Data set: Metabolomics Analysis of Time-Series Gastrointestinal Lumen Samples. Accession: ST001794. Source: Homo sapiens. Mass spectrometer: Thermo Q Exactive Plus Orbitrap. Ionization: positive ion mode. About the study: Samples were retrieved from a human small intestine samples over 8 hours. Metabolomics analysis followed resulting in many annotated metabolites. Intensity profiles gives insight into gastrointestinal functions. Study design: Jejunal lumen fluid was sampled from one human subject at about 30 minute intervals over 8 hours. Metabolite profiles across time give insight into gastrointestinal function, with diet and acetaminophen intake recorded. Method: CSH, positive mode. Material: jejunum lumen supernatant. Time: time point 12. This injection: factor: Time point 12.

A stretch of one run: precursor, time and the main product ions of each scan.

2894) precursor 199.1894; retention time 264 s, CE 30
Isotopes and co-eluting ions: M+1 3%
74.0965/1;83.0857/1;199.1894/100

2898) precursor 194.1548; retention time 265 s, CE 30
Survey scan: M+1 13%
84.0445/1;98.0604/1;135.0445/4;194.1547/100

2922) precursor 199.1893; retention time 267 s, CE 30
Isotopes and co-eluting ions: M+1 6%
74.0966/1;83.0858/1;196.9487/1;199.1894/100

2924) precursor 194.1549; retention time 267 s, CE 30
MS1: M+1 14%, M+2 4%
98.0602/1;135.0445/4;194.1547/100

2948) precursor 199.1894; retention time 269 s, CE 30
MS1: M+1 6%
74.0966/1;83.0859/1;100.0763/1;199.1895/100

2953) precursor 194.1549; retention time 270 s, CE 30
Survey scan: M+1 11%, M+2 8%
98.0604/1;135.0445/4;194.1547/100

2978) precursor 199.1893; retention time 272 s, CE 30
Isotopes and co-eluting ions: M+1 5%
74.0968/1;199.1894/100

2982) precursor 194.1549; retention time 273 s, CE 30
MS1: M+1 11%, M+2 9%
98.0601/1;135.0445/4;194.1547/100

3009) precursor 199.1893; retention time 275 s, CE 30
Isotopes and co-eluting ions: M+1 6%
74.0967/1;199.1895/100

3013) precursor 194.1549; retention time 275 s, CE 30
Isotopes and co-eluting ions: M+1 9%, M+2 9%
98.0604/1;135.0447/4;194.1547/100

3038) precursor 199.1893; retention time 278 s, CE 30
74.0967/1;199.1895/100

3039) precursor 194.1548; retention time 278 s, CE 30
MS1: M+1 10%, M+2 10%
98.0602/1;135.0444/4;194.1547/100

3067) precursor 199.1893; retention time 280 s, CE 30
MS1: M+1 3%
74.0967/1;100.0759/1;111.1174/1;199.1894/100

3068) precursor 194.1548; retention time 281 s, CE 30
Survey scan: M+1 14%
98.0604/1;135.0445/4;194.1547/100

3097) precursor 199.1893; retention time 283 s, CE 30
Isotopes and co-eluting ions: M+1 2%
74.0967/1;100.0763/1;199.1895/100

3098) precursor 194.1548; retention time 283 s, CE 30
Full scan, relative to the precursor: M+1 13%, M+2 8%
98.0605/1;135.0446/4;194.1547/100

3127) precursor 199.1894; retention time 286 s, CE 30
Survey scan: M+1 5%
74.0968/1;199.1895/100

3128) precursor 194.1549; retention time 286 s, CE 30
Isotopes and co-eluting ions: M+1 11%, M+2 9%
98.0603/1;135.0445/4;194.1547/100

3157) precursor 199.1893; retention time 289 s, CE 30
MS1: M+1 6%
74.0966/1;199.1894/100

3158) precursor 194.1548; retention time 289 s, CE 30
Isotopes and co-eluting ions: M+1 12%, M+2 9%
98.0604/1;135.0447/4;194.1548/100

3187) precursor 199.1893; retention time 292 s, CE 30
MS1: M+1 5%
74.0967/1;83.0856/1;100.0758/1;199.1894/100

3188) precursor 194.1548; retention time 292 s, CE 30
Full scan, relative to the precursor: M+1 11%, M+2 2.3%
98.0606/1;135.0447/4;194.1547/100

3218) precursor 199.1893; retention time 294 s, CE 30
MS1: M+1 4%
74.0966/1;199.1894/100

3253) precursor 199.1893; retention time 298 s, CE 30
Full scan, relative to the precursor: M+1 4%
74.0967/1;83.0858/1;196.9436/1;199.1895/100

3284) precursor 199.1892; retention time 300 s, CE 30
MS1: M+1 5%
74.0965/1;199.1895/100

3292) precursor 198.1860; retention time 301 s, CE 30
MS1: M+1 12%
83.0857/1;97.1015/1;198.1860/100

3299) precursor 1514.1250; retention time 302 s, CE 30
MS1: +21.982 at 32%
86.0967/12;125.0004/7;184.0740/100;185.0774/7;732.5571/5;733.5599/4;782.5734/5;783.5755/5

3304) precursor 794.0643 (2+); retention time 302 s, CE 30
86.0967/15;125.0004/4;146.9822/14;184.0740/100;185.0778/4;196.0744/2;621.4883/15;622.4899/6;745.4796/8;746.4822/4;782.5706/11;783.5756/5;804.5542/19;805.5550/9

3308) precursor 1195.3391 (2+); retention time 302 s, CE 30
71.0733/5;86.0967/32;89.3902/3;91.0538/3;146.9823/52;198.0893/4;313.2750/7;489.2415/4;599.5052/8;600.5096/3;621.4877/89;622.4915/26;745.4803/44;746.4830/14;804.5546/100;805.5574/36;1586.1184/9;1587.1230/8

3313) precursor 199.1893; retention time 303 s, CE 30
74.0966/1;199.1894/100

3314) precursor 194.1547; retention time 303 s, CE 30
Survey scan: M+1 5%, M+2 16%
98.0603/1;135.0443/3;194.1546/100

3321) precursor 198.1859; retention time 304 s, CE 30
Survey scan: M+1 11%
83.0859/1;97.1015/1;198.1860/100

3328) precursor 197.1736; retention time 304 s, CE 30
82.0734/1;197.1738/100

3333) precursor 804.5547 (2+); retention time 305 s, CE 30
71.0733/3;71.0853/2;81.0695/2;86.0967/29;89.3903/3;89.3974/2;95.0858/3;146.9822/55;313.2742/8;489.2379/3;599.5065/8;621.4876/91;745.4803/50;804.5544/100

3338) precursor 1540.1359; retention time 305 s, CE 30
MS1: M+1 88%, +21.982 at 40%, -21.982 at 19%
86.0967/13;125.0003/5;146.9823/7;184.0740/100;598.4920/2;758.5727/11;780.5523/4;781.5579/6;782.5710/14;1540.1359/9

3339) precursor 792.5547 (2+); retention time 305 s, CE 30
71.0730/4;86.0967/43;95.0855/9;146.9823/100;184.0738/18;575.5043/15;597.4886/41;598.4910/4;621.4868/63;622.4904/8;721.4789/37;722.4747/4;745.4818/41;746.4792/8;780.5540/87;781.5576/16;804.5551/74;805.5552/13

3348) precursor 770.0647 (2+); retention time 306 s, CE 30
86.0967/12;125.0003/4;146.9823/15;184.0740/100;185.0777/4;196.0742/2;575.5058/3;597.4873/9;598.4914/4;721.4805/7;722.4804/3;758.5718/10;759.5776/4;780.5541/14;781.5573/7

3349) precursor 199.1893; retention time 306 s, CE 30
74.0965/1;199.1894/100

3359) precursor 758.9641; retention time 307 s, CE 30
86.0967/8;125.0003/4;184.0739/100

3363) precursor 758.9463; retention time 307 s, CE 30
86.0967/12;125.0003/6;184.0740/100

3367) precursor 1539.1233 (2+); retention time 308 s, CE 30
71.0733/3;81.0699/4;86.0967/35;95.0856/4;146.9822/75;198.0896/8;465.2368/4;575.5048/16;576.5089/9;597.4872/54;598.4906/34;721.4805/37;722.4835/26;772.5866/3;780.5543/100;781.5571/72;782.5613/4;1539.1210/60

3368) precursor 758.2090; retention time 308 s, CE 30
86.0967/8;125.0002/4;184.0739/100

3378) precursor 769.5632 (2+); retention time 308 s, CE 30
86.0967/13;125.0003/4;146.9822/17;184.0740/100;185.0776/4;575.5044/3;597.4877/9;598.4905/4;721.4818/8;722.4813/2;758.5720/10;759.5777/5;780.5549/19;781.5570/8

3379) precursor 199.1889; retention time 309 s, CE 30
74.0968/1;199.1894/100

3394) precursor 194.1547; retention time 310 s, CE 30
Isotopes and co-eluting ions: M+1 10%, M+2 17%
98.0603/1;135.0445/3;194.1547/100

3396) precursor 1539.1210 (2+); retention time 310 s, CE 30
71.0732/6;81.0701/7;86.0967/41;86.7243/3;95.0858/5;146.9823/100;198.0896/8;304.1851/4;465.2411/4;575.5056/19;576.5081/12;597.4874/64;598.4907/40;721.4805/38;722.4835/27;780.5545/99;781.5576/73;1539.1218/52

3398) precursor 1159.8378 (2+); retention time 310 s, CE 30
71.0731/4;81.0701/4;86.0967/31;86.7243/3;95.0860/5;109.1014/4;146.9823/77;198.0898/5;575.5063/18;576.5073/7;597.4873/57;598.4919/17;721.4799/42;722.4806/12;780.5546/100;781.5578/38;1538.1302/9;1539.1173/11

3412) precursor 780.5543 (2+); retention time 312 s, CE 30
71.0733/3;71.0856/3;81.0702/6;83.0859/3;85.1013/2;86.0967/30;86.7243/3;95.0857/6;109.1016/3;123.1170/2;146.9823/89;465.2404/4;575.5048/20;597.4875/60;721.4811/45;780.5546/100

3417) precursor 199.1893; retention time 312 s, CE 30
74.0966/1;83.0857/1;199.1894/100

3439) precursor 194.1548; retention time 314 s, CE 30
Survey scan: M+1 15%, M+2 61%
98.0604/1;135.0445/4;194.1547/100

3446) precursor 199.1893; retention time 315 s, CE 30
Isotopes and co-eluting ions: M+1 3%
74.0966/1;83.0856/1;199.1894/100

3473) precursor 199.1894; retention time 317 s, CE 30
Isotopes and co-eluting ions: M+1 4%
74.0967/1;100.0760/1;199.1895/100

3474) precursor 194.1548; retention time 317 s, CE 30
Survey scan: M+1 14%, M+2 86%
98.0603/1;135.0446/4;194.1547/100

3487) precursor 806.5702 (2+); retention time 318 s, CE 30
71.0732/2;71.0857/2;79.0544/2;81.0701/3;83.0515/1;85.1015/2;86.0968/25;89.6148/3;93.0704/2;95.0860/3;109.1015/2;146.9823/68;184.0742/1;491.2545/3;601.5208/16;623.5037/63;747.4960/47;806.5707/100

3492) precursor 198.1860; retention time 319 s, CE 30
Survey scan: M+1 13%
83.0858/1;97.1016/1;198.1861/100

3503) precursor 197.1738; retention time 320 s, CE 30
197.1298/1;197.1738/100;197.2159/1

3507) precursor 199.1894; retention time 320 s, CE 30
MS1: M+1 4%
74.0966/1;83.0856/1;199.1895/100

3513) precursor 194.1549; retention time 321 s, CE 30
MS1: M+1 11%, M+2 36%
98.0603/1;135.0445/5;194.1547/100

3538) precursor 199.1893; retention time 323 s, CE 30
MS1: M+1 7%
74.0967/1;197.0197/1;199.1895/100

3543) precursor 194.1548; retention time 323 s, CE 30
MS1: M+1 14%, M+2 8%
135.0444/4;194.1547/100
